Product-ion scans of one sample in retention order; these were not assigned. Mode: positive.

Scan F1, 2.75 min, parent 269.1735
mass <- c(151.1750, 179.1930, 181.1430, 189.1956, 205.1896, 207.1581, 209.1746, 223.1672, 233.1635, 251.1906)
height <- c(4, 4, 5, 7, 15, 7, 14, 12, 34, 100)

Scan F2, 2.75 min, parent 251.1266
mass <- c(149.0591, 153.0693, 205.1214, 223.9759, 233.1164, 241.9865, 251.1245)
height <- c(40, 2, 68, 3, 100, 9, 2)

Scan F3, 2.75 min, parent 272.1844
mass <- c(98.0957, 132.1013, 170.0882, 190.1424, 195.1370, 198.0833, 208.1534, 226.1522, 255.1578, 272.1836)
height <- c(77, 47, 38, 34, 95, 55, 32, 29, 100, 94)

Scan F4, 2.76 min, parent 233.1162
mass <- c(121.0280, 149.0592, 177.0905, 205.1216, 233.1167)
height <- c(8, 100, 3, 90, 19)

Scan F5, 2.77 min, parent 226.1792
mass <- c(95.0850, 121.1008, 163.1477, 173.1320, 180.1742, 181.1582, 198.1847, 208.1690, 209.1529, 226.1796)
height <- c(6, 6, 32, 8, 52, 17, 22, 62, 8, 100)

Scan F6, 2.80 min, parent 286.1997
mass <- c(168.1064, 222.2472, 226.2830, 230.1489, 239.2997, 240.1764, 241.1749, 250.1313, 268.1785, 269.1786)
height <- c(7, 5, 3, 5, 3, 36, 3, 4, 69, 100)

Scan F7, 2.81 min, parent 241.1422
mass <- c(139.0748, 149.1320, 151.1475, 165.0904, 167.0695, 177.1267, 195.1373, 205.1215, 223.1321, 241.1419)
height <- c(15, 16, 13, 17, 17, 54, 23, 100, 99, 32)

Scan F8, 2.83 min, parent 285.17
mass <- c(151.0987, 183.0873, 197.1209, 211.1853, 221.1433, 229.1078, 239.1453, 249.1168, 267.1366, 268.1084)
height <- c(4, 5, 5, 4, 13, 14, 78, 8, 100, 5)

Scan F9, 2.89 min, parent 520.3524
mass <- c(419.2257, 475.2505, 485.2407, 502.3127, 503.2859)
height <- c(14, 100, 2, 7, 26)

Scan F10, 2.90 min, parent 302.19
mass <- c(97.0690, 102.0938, 157.1816, 227.1741, 239.1578, 256.1544, 257.1700, 267.1017, 284.1868, 285.1900)
height <- c(2, 8, 2, 3, 5, 3, 2, 16, 14, 100)

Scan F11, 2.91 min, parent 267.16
mass <- c(136.0376, 169.0687, 183.1104, 203.2395, 205.0682, 207.1459, 211.0886, 221.1383, 231.2091, 249.1028)
height <- c(37, 6, 6, 7, 5, 15, 9, 33, 14, 100)

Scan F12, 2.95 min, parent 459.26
mass <- c(347.1392, 403.2017, 459.2643)
height <- c(13, 100, 26)

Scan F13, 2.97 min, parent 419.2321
mass <- c(363.2050, 364.1654, 364.7873, 402.2927, 403.1974, 411.3897)
height <- c(24, 100, 3, 3, 4, 20)

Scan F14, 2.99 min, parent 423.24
mass <- c(311.1607, 321.2759, 367.2730, 377.3255, 387.2948, 395.2607, 405.2632, 406.2828, 414.6964, 415.3027)
height <- c(8, 5, 11, 13, 17, 5, 100, 23, 62, 11)

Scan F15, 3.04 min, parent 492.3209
mass <- c(99.0437, 99.0791, 131.0706, 254.0180, 307.1065, 338.1964, 362.1555, 363.1706, 418.2231, 419.2318)
height <- c(8, 6, 6, 5, 11, 5, 12, 100, 15, 33)

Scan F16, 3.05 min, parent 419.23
mass <- c(251.0456, 307.1080, 335.1705, 363.1703, 419.2306)
height <- c(32, 100, 3, 91, 7)

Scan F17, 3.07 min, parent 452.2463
mass <- c(97.1038, 99.0674, 113.0714, 123.0873, 157.0914, 407.4314, 417.3282, 434.3303, 435.3736, 443.6973)
height <- c(8, 12, 12, 8, 8, 8, 8, 34, 100, 24)

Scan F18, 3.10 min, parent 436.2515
mass <- c(97.0668, 99.0118, 113.0509, 123.0455, 157.0637, 380.1752, 401.2639, 418.2601, 419.2089, 427.4945)
height <- c(41, 62, 43, 39, 55, 48, 45, 95, 100, 61)

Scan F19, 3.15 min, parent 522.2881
mass <- c(115.1320, 123.0527, 157.0285, 169.0670, 392.2818, 477.4207, 487.3112, 504.3257, 505.3310, 513.5123)
height <- c(10, 16, 12, 13, 33, 20, 22, 44, 100, 41)

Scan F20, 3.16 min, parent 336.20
mass <- c(97.0559, 115.0255, 123.1375, 131.1392, 169.1495, 222.1483, 251.2286, 301.2284, 318.2425, 319.1551)
height <- c(10, 19, 22, 8, 21, 12, 11, 14, 100, 57)

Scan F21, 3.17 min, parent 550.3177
mass <- c(123.0698, 157.1140, 181.1796, 377.2659, 420.2512, 483.3062, 515.2935, 532.5756, 533.3203, 541.7023)
height <- c(13, 21, 11, 12, 41, 14, 44, 100, 89, 40)

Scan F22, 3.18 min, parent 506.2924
mass <- c(123.0826, 157.1111, 376.2038, 431.2213, 439.2693, 455.1925, 471.1912, 488.5826, 489.2914, 497.7820)
height <- c(14, 27, 27, 16, 18, 17, 42, 84, 100, 67)

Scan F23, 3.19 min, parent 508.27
mass <- c(113.0026, 115.1266, 123.0809, 157.1137, 378.2771, 457.2151, 473.3155, 490.5115, 491.2989, 499.5800)
height <- c(14, 14, 31, 26, 27, 28, 39, 100, 97, 90)

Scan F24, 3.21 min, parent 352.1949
mass <- c(97.1047, 99.0692, 113.0669, 222.1419, 278.1546, 289.1656, 306.2752, 317.1844, 334.2053, 335.1841)
height <- c(14, 12, 17, 18, 12, 14, 13, 13, 100, 22)

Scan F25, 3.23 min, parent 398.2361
mass <- c(295.2138, 329.2350, 352.3748, 353.3103, 362.3687, 363.1767, 367.3652, 380.2401, 381.2731, 390.3185)
height <- c(10, 23, 10, 22, 14, 76, 13, 100, 55, 16)

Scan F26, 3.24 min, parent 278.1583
mass <- c(115.1263, 143.0860, 164.1409, 204.1681, 215.1574, 242.2199, 243.2064, 250.2210, 260.1932, 261.2686)
height <- c(14, 11, 9, 26, 30, 18, 38, 10, 100, 43)

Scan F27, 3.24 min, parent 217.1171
mass <- c(83.0911, 98.0878, 111.0938, 113.0994, 138.0910, 155.1607, 156.1141, 172.1133, 187.1170, 199.1799)
height <- c(35, 100, 12, 36, 58, 28, 52, 26, 54, 24)

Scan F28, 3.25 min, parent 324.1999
mass <- c(264.1773, 278.3377, 279.2111, 288.3111, 289.1776, 292.2642, 296.3310, 306.2257, 307.2216, 316.2388)
height <- c(6, 8, 6, 7, 26, 8, 12, 100, 29, 10)

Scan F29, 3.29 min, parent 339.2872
mass <- c(81.1174, 95.0994, 121.1146, 123.1471, 135.1105, 149.1489, 165.1981, 247.2770, 265.2811, 321.2863)
height <- c(18, 27, 26, 12, 28, 18, 12, 61, 100, 77)

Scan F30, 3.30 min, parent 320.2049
mass <- c(113.1553, 127.0830, 139.0806, 185.1059, 227.0251, 235.2434, 245.0966, 285.0570, 302.2753, 303.1741)
height <- c(24, 13, 16, 28, 14, 10, 19, 45, 49, 100)

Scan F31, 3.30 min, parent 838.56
mass <- c(199.0918, 309.3633, 665.5487, 683.3787, 771.6265, 775.5111, 803.4603, 806.5729, 820.7559, 821.6316)
height <- c(9, 10, 9, 9, 70, 9, 66, 9, 35, 100)

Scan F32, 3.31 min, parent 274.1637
mass <- c(101.0589, 111.0434, 111.0797, 113.0590, 169.1217, 193.1214, 203.1055, 211.1320, 221.1163, 239.1268)
height <- c(35, 27, 45, 77, 19, 100, 18, 57, 75, 89)

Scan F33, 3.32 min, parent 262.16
mass <- c(97.1297, 109.0557, 113.1234, 127.1411, 185.0743, 217.1030, 227.0002, 234.2584, 244.0824, 245.1461)
height <- c(4, 3, 3, 5, 3, 100, 20, 4, 10, 21)

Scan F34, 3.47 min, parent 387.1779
mass <- c(97.0506, 105.0763, 119.0339, 127.0587, 233.0738, 263.1041, 265.1772, 281.0982, 331.1704, 369.3073)
height <- c(4, 100, 6, 16, 5, 15, 9, 44, 9, 4)

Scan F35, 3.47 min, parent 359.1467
mass <- c(91.0867, 97.0267, 127.0153, 145.0382, 249.0650, 251.0976, 267.0637, 302.1763, 303.2297, 341.1713)
height <- c(29, 11, 27, 20, 34, 100, 48, 13, 15, 38)

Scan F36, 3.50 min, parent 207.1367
mass <- c(57.0668, 113.0992, 123.0992, 147.1704, 149.1354, 151.1570, 161.1609, 163.2110, 165.2140, 189.1721)
height <- c(10, 10, 6, 10, 29, 19, 16, 12, 21, 100)

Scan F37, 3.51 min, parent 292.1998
mass <- c(113.0258, 131.1223, 164.0852, 169.0896, 209.0879, 210.1183, 219.1741, 257.1943, 274.2166, 275.1226)
height <- c(5, 38, 6, 22, 88, 24, 10, 17, 49, 100)

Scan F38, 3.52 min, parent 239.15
mass <- c(89.0762, 133.0705, 151.0909, 177.1194, 179.1214, 181.1121, 193.1318, 195.1251, 203.1310, 221.1476)
height <- c(30, 100, 13, 33, 6, 8, 6, 10, 7, 52)

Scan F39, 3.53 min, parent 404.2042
mass <- c(292.2226, 359.2824, 360.1613, 369.2855, 370.2173, 375.1571, 387.2896, 388.1977)
height <- c(3, 2, 6, 3, 3, 4, 29, 100)

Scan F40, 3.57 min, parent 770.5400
mass <- c(378.1102, 394.3958, 395.3228, 545.9949, 735.7049, 737.0937, 741.6029, 752.5536, 753.6511, 754.8491)
height <- c(17, 12, 15, 12, 20, 15, 11, 43, 100, 12)

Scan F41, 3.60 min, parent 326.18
mass <- c(89.0741, 133.0830, 177.1646, 221.0780, 294.1842, 308.3597, 309.1779)
height <- c(3, 17, 5, 31, 2, 14, 100)

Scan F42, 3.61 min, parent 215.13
mass <- c(97.0544, 123.0662, 137.1783, 155.1036, 157.1140, 169.1974, 181.1146, 187.1678, 197.1660, 198.2233)
height <- c(100, 42, 12, 13, 22, 14, 19, 32, 81, 19)

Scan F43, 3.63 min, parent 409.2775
mass <- c(292.2263, 293.2233, 308.2556, 309.3095, 333.2574, 363.3017, 373.2300, 374.1961, 391.2611, 392.2141)
height <- c(9, 19, 5, 8, 8, 5, 6, 4, 59, 100)

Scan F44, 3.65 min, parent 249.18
mass <- c(127.1431, 135.1220, 149.0659, 175.1193, 179.1758, 189.0655, 193.1031, 203.1187, 221.1332, 231.1380)
height <- c(14, 15, 34, 22, 11, 10, 13, 13, 19, 100)

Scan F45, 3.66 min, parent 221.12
mass <- c(99.0649, 133.0741, 149.0738, 161.1692, 163.1649, 165.1121, 175.1344, 179.1419, 193.1076, 203.1278)
height <- c(93, 11, 19, 13, 15, 29, 12, 15, 20, 100)

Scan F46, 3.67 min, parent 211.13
mass <- c(137.1781, 147.1339, 151.0879, 153.1233, 165.1405, 169.1137, 175.1430, 183.1343, 193.1321, 194.1541)
height <- c(5, 30, 11, 6, 9, 8, 12, 10, 100, 5)

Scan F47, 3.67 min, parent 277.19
mass <- c(137.0591, 149.0591, 165.0539, 193.1222, 194.1171, 203.1174, 221.1165, 221.1496, 249.1449, 277.1906)
height <- c(4, 4, 16, 7, 2, 7, 57, 3, 3, 100)

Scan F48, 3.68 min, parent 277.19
mass <- c(149.1798, 165.0911, 203.1490, 219.2216, 221.1177, 231.1265, 249.1550, 259.1732, 260.1224, 277.1875)
height <- c(8, 6, 11, 7, 100, 8, 10, 63, 6, 40)

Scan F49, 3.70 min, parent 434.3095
mass <- c(99.0603, 113.0968, 350.2915, 376.1896, 383.2901, 399.2154, 415.3477, 416.3153, 417.2200, 425.9544)
height <- c(7, 8, 10, 27, 8, 15, 11, 83, 100, 17)

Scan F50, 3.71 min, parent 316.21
mass <- c(102.0907, 115.0382, 123.1164, 128.1065, 176.0911, 184.1689, 216.1224, 316.2107)
height <- c(15, 1, 3, 1, 3, 1, 13, 100)

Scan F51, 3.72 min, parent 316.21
mass <- c(102.1212, 123.1597, 176.1671, 184.2108, 216.1025, 239.2316, 260.1999, 281.2567, 298.1623, 299.1685)
height <- c(68, 14, 15, 11, 100, 6, 9, 22, 37, 84)

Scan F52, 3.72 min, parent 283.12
mass <- c(89.0604, 119.0456, 133.0931, 177.0823, 195.1052, 237.2025, 239.1601, 247.1356, 265.1315, 266.1175)
height <- c(10, 14, 20, 21, 6, 11, 12, 6, 100, 13)

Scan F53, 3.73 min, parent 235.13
mass <- c(113.0601, 135.0835, 167.1095, 175.1339, 177.1498, 179.1889, 189.1490, 193.0818, 207.1275, 217.1144)
height <- c(39, 4, 27, 6, 6, 7, 9, 7, 6, 100)

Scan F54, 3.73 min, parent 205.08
mass <- c(131.0514, 135.0999, 137.1200, 147.1249, 149.1485, 159.1782, 161.2023, 163.1294, 177.2171, 187.1547)
height <- c(5, 25, 6, 12, 100, 11, 17, 55, 32, 72)

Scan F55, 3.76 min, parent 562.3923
mass <- c(154.1270, 171.1086, 187.1240, 376.2387, 392.1952, 544.3365, 545.3062, 553.7482)
height <- c(3, 100, 47, 34, 7, 3, 6, 4)

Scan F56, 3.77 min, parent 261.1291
mass <- c(139.1297, 149.0400, 201.2198, 203.1697, 205.1972, 215.1123, 219.1808, 233.1313, 243.1308, 244.2098)
height <- c(14, 19, 18, 17, 19, 35, 15, 23, 100, 9)

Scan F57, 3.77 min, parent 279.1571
mass <- c(145.0524, 149.0302, 150.0792, 205.0821, 206.0462, 220.2483, 222.0892, 223.1051, 262.1883, 263.2085)
height <- c(5, 9, 12, 31, 100, 3, 5, 2, 15, 11)

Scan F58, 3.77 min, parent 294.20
mass <- c(116.9204, 182.0567, 209.1285, 210.0932, 210.1311, 211.1150, 212.0387, 221.1160, 235.1275, 236.1334)
height <- c(13, 23, 30, 13, 51, 20, 16, 36, 22, 100)

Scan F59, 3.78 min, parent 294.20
mass <- c(210.2283, 221.1341, 221.8122, 234.2363, 235.2626, 236.1629, 237.1835, 238.1891, 277.2016)
height <- c(4, 78, 3, 2, 3, 5, 2, 4, 100)

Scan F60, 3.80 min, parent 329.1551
mass <- c(123.0087, 137.1128, 181.0718, 183.0552, 195.1030, 197.0832, 246.9702, 252.9548, 255.1375, 269.1407)
height <- c(11, 26, 14, 27, 18, 59, 19, 18, 100, 21)

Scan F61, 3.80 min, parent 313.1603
mass <- c(123.0410, 137.0567, 138.0645, 181.0828, 183.0620, 195.0984, 197.0777, 239.1246, 255.1191, 313.1606)
height <- c(7, 3, 6, 43, 21, 9, 4, 3, 8, 100)

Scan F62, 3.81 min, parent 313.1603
mass <- c(123.0483, 137.0438, 181.1144, 183.1047, 195.0934, 197.1166, 239.2388, 253.1548, 255.1526, 295.1754)
height <- c(14, 21, 100, 34, 53, 20, 19, 14, 57, 21)

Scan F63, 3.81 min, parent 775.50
mass <- c(398.2395, 399.2429, 400.2455)
height <- c(58, 100, 56)

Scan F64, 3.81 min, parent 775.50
mass <- c(398.3456, 399.2792, 400.2282)
height <- c(64, 100, 61)

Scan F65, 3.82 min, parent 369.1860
mass <- c(122.9809, 177.0806, 181.0293, 197.0887, 235.2045, 237.0949, 287.1452, 295.1228, 309.1820, 351.1929)
height <- c(17, 20, 19, 31, 23, 50, 45, 67, 100, 16)

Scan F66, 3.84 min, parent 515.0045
mass <- c(104.9916, 186.9946, 268.9973)
height <- c(33, 100, 49)

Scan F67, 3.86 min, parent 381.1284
mass <- c(193.0749, 209.0250, 237.0289, 249.1705, 263.2513, 293.0604, 299.1267, 307.1174, 321.1253, 363.2023)
height <- c(13, 7, 7, 9, 9, 10, 100, 14, 31, 11)

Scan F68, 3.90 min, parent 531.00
mass <- c(104.9916, 144.9841, 186.9946, 203.1009, 226.9868, 241.0024, 268.9974, 285.1035, 306.8503, 448.7812)
height <- c(10, 12, 27, 8, 100, 21, 32, 9, 27, 56)

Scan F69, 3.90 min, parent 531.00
mass <- c(269.0959, 367.1062, 448.9771, 457.1641, 471.2053, 472.9750, 486.3489, 487.0018, 501.9167, 513.3815)
height <- c(4, 19, 22, 4, 8, 100, 6, 73, 4, 4)

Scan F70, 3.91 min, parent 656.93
mass <- c(492.9290, 574.0284, 574.9660)
height <- c(23, 5, 100)

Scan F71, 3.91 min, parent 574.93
mass <- c(164.9197, 199.1792, 246.9226, 328.9252)
height <- c(28, 8, 100, 36)

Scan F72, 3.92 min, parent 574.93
mass <- c(198.1308, 199.1538, 200.2096, 269.0119, 328.9577, 410.8699, 445.3752, 492.8915, 493.6809, 557.4761)
height <- c(2, 25, 4, 2, 3, 14, 2, 100, 3, 3)

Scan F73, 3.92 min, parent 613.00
mass <- c(104.9916, 123.0412, 186.9948, 226.9868, 237.1077, 241.0016, 268.9969, 306.8502, 367.1054, 448.7810)
height <- c(10, 19, 30, 88, 13, 17, 56, 23, 12, 100)

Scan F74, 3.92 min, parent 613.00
mass <- c(237.1199, 449.1489, 483.2890, 530.9681, 553.3860, 554.9807, 569.0484, 583.7671, 595.5212, 596.4240)
height <- c(9, 11, 14, 58, 10, 100, 69, 12, 17, 13)

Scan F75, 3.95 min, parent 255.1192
mass <- c(123.0070, 137.0116, 138.0654, 140.1702, 181.0859, 195.1352, 197.0479, 219.1519, 223.1083, 237.0990)
height <- c(54, 41, 8, 5, 100, 33, 9, 4, 5, 37)

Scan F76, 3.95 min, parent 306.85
mass <- c(164.9198, 193.0823, 249.1809, 306.8504)
height <- c(100, 2, 2, 29)

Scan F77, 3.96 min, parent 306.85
mass <- c(193.1663, 219.1357, 225.0119, 247.1014, 249.2821, 251.0783, 261.2377, 263.2265, 275.0929, 289.1342)
height <- c(24, 18, 21, 81, 59, 29, 23, 18, 18, 100)

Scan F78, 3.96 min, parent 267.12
mass <- c(123.1340, 153.1518, 179.0779, 184.9746, 193.0821, 197.1511, 207.1635, 209.1689, 221.2560, 249.1663)
height <- c(25, 20, 46, 20, 54, 63, 25, 80, 23, 100)

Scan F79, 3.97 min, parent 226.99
mass <- c(144.9828, 165.2145, 167.1095, 169.1741, 181.2175, 191.2415, 195.1263, 208.1291, 209.1410, 210.2031)
height <- c(55, 8, 9, 68, 14, 24, 16, 43, 100, 14)

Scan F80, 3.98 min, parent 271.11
mass <- c(104.9918, 123.0410, 128.9529, 138.0644, 139.0723, 181.0827, 183.0618, 197.0777, 197.1138, 271.1092)
height <- c(9, 16, 100, 10, 28, 12, 15, 49, 29, 77)

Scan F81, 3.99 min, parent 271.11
mass <- c(123.0540, 137.1521, 138.1225, 139.1000, 181.1651, 183.1271, 197.0716, 211.2224, 253.1646, 254.1855)
height <- c(20, 26, 14, 40, 18, 17, 100, 15, 33, 13)

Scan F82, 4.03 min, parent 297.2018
mass <- c(165.1490, 179.1954, 181.1477, 195.1095, 196.0456, 223.1783, 227.0866, 237.1520, 265.1765, 279.2010)
height <- c(3, 5, 5, 17, 8, 3, 100, 4, 5, 22)

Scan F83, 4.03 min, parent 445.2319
mass <- c(123.0410, 181.0829, 195.0983, 239.1252, 253.1399, 255.1186, 313.1610, 313.1960, 371.2049, 385.2543)
height <- c(34, 75, 91, 35, 100, 32, 65, 34, 83, 47)

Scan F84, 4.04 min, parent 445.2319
mass <- c(195.1371, 253.2150, 255.1380, 311.1385, 313.1534, 371.1942, 385.2823, 427.1690, 428.9498, 436.8752)
height <- c(57, 50, 27, 29, 68, 82, 35, 44, 100, 36)

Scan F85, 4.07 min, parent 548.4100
mass <- c(154.1220, 171.1486, 172.1521, 173.1639, 376.2580, 377.2610)
height <- c(2, 100, 64, 36, 5, 9)

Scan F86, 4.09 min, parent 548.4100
mass <- c(154.1685, 171.1291, 172.1106, 173.1249, 376.3290, 377.2438, 378.3173, 530.4518, 531.3074)
height <- c(3, 100, 72, 64, 9, 26, 2, 3, 7)

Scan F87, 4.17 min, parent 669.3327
mass <- c(179.1773, 207.1947, 277.3063, 295.2674, 340.1350, 523.1832, 651.0141, 652.3021, 652.9933)
height <- c(2, 2, 10, 76, 24, 4, 15, 100, 3)

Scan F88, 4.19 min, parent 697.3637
mass <- c(323.2693, 340.0546, 577.6664, 678.8715, 680.2551, 680.8621)
height <- c(86, 27, 3, 5, 100, 3)

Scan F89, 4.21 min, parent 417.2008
mass <- c(191.1524, 329.1883, 333.1872, 335.3938, 348.9779, 359.3006, 361.1532, 381.2462, 399.2776, 400.3068)
height <- c(65, 39, 22, 23, 31, 53, 29, 39, 100, 71)

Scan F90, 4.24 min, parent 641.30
mass <- c(267.2448, 340.0388, 505.0180, 610.7928, 611.6179, 621.9127, 623.1475, 624.3221, 627.0526, 632.3738)
height <- c(56, 26, 4, 3, 3, 6, 14, 100, 2, 5)

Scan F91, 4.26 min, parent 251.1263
mass <- c(123.0984, 135.1453, 173.1882, 175.1296, 191.1639, 195.1270, 205.2092, 209.0736, 215.2282, 233.1174)
height <- c(18, 4, 4, 4, 8, 6, 5, 10, 8, 100)

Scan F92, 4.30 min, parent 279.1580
mass <- c(110.1518, 137.0943, 149.0227, 149.0590, 219.1415, 221.0775, 221.1143, 248.9732, 250.9521, 261.1447)
height <- c(4, 7, 97, 8, 4, 5, 14, 100, 25, 10)

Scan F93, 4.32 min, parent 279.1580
mass <- c(148.9893, 203.1862, 205.0646, 221.2352, 233.2380, 243.2178, 251.1051, 261.1801, 262.1837)
height <- c(19, 2, 100, 4, 2, 3, 4, 20, 4)

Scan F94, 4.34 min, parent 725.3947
mass <- c(340.0019, 351.3445, 660.3366, 666.7174, 680.5938, 695.4338, 707.3275, 708.4254, 709.3373, 716.5747)
height <- c(15, 61, 2, 2, 5, 2, 6, 100, 2, 8)

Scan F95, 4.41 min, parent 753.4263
mass <- c(376.3278, 377.2502, 378.3034, 379.3783, 708.5166, 718.4001, 723.2532, 735.5179, 736.4486, 744.5317)
height <- c(15, 29, 27, 40, 12, 16, 27, 52, 100, 37)

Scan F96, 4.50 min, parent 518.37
mass <- c(142.1730, 143.0860, 387.1560, 500.4431, 501.3135, 509.8137)
height <- c(12, 100, 6, 3, 15, 6)

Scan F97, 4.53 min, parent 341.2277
mass <- c(195.1072, 271.1635, 277.1833, 309.2493)
height <- c(38, 100, 10, 4)

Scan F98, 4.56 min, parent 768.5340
mass <- c(392.3341, 393.3214, 708.5723, 733.3056, 738.5825, 750.7385, 751.5590, 752.6377, 759.8413, 760.6785)
height <- c(3, 4, 3, 5, 4, 12, 100, 3, 8, 3)

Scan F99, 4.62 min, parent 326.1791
mass <- c(89.0742, 133.0785, 177.0851, 221.0888, 255.0967, 309.1807)
height <- c(4, 20, 5, 33, 4, 100)

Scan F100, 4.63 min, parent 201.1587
mass <- c(57.9746, 74.0948, 102.1390, 138.0931, 145.0898, 156.1091, 168.2020, 171.1718, 183.0865, 184.1638)
height <- c(9, 100, 15, 66, 7, 38, 27, 8, 22, 19)

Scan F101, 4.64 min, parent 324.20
mass <- c(140.1258, 152.1279, 165.1669, 211.2340, 254.2900, 255.1680, 279.1937, 289.2400, 306.2093, 307.1616)
height <- c(12, 15, 20, 26, 14, 100, 16, 19, 44, 31)

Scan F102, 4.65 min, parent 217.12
mass <- c(83.0942, 98.0917, 113.0732, 138.1115, 155.0952, 156.0691, 172.0860, 173.1170, 187.1333, 199.1122)
height <- c(48, 100, 43, 57, 43, 54, 32, 18, 51, 27)

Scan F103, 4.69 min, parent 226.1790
mass <- c(95.0849, 121.1005, 163.1474, 173.1318, 180.1740, 181.1580, 198.1844, 208.1687, 209.1527, 226.1794)
height <- c(6, 5, 30, 8, 52, 15, 21, 62, 8, 100)

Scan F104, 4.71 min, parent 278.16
mass <- c(94.0819, 108.0615, 141.9558, 163.9889, 201.0475, 222.1195, 249.9993, 260.1603)
height <- c(30, 33, 36, 28, 39, 100, 31, 45)

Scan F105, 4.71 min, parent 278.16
mass <- c(125.1033, 192.1572, 204.1822, 215.1575, 218.0880, 221.1658, 222.1863, 243.2742, 260.1119, 261.2964)
height <- c(8, 11, 27, 100, 6, 12, 7, 16, 60, 31)

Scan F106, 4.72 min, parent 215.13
mass <- c(97.0797, 99.0430, 121.1558, 123.0651, 155.1707, 156.1821, 157.1436, 181.1449, 187.1036, 197.1874)
height <- c(100, 10, 16, 46, 14, 7, 14, 15, 14, 37)

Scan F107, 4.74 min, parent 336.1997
mass <- c(115.0879, 123.0807, 141.1496, 169.1572, 201.1546, 252.1167, 291.2407, 301.0092, 318.2278, 319.1973)
height <- c(18, 38, 15, 11, 8, 21, 24, 32, 100, 75)

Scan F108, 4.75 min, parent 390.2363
mass <- c(223.1233, 306.2132, 307.1740, 362.2252, 372.2824, 381.8002)
height <- c(4, 100, 16, 5, 4, 3)

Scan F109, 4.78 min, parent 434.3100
mass <- c(293.7309, 337.7616, 359.6747, 376.3385, 389.2074, 404.0308, 415.4016, 416.3194, 417.2625, 425.8203)
height <- c(8, 9, 8, 100, 14, 6, 6, 26, 19, 41)

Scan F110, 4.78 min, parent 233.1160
mass <- c(121.0279, 149.0592, 205.1216, 233.1166)
height <- c(3, 78, 100, 45)

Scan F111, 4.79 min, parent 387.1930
mass <- c(105.0692, 123.0410, 181.0828, 183.0620, 195.0984, 197.0775, 255.1191, 313.1607, 331.1289, 387.1974)
height <- c(100, 2, 7, 11, 9, 2, 15, 7, 13, 46)

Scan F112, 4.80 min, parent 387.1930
mass <- c(105.0512, 126.9942, 181.0901, 183.0431, 195.1044, 255.1273, 263.0416, 281.0824, 313.1383, 331.1255)
height <- c(100, 17, 13, 16, 24, 45, 15, 44, 30, 54)

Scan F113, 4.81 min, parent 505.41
mass <- c(130.1584, 376.2579, 416.1633, 433.1787, 445.1868, 446.1734, 475.1998, 476.1844, 488.1842, 505.4087)
height <- c(100, 27, 3, 9, 11, 3, 7, 7, 3, 10)

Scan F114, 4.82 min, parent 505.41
mass <- c(130.1281, 376.2940, 433.2805, 445.1854, 446.2329, 462.2473, 475.2645, 476.2256, 487.4799, 488.2509)
height <- c(44, 100, 8, 3, 2, 5, 30, 16, 2, 8)

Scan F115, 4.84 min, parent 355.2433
mass <- c(165.0997, 195.0957, 209.1724, 241.1527, 247.2507, 277.2056, 285.1617, 309.2183, 323.2229, 337.2424)
height <- c(7, 54, 4, 100, 2, 12, 84, 4, 3, 5)

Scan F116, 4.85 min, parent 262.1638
mass <- c(109.1465, 139.1202, 149.0375, 216.2243, 217.1091, 227.1716, 230.1705, 235.1825, 244.1908, 245.1541)
height <- c(8, 8, 7, 5, 100, 20, 5, 5, 31, 48)

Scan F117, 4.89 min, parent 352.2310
mass <- c(97.0610, 99.0322, 101.0815, 111.1144, 113.0371, 255.1765, 278.2052, 289.1266, 334.2447, 335.1548)
height <- c(33, 19, 18, 19, 57, 22, 16, 100, 75, 22)

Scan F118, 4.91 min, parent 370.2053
mass <- c(89.0702, 133.0429, 177.1305, 221.0920, 265.1653, 338.2542, 351.6799, 353.1904, 354.0673)
height <- c(8, 10, 19, 7, 23, 2, 2, 100, 3)

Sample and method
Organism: Homo sapiens
MS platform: LTQ Orbitrap Velos
Study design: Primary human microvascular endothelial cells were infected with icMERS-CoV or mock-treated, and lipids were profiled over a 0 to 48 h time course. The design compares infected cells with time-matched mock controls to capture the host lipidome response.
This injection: method: lipidomics, positive mode, HSS T3 column, LTQ Orbitrap Velos; extract: MPLEx chloroform phase (lipids); time: 12 h; treatment: mock infection; material: primary human microvascular endothelial cells
Project: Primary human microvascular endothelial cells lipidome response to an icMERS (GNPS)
